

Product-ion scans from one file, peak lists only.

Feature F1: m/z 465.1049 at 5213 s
#mz	rel_int
465.1049	100

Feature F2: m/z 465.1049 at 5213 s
#mz	rel_int
137.0212	6
153.0185	6
201.0546	4
229.0481	4
257.0443	5
303.0500	100
303.0628	14
303.0839	6
447.1831	5
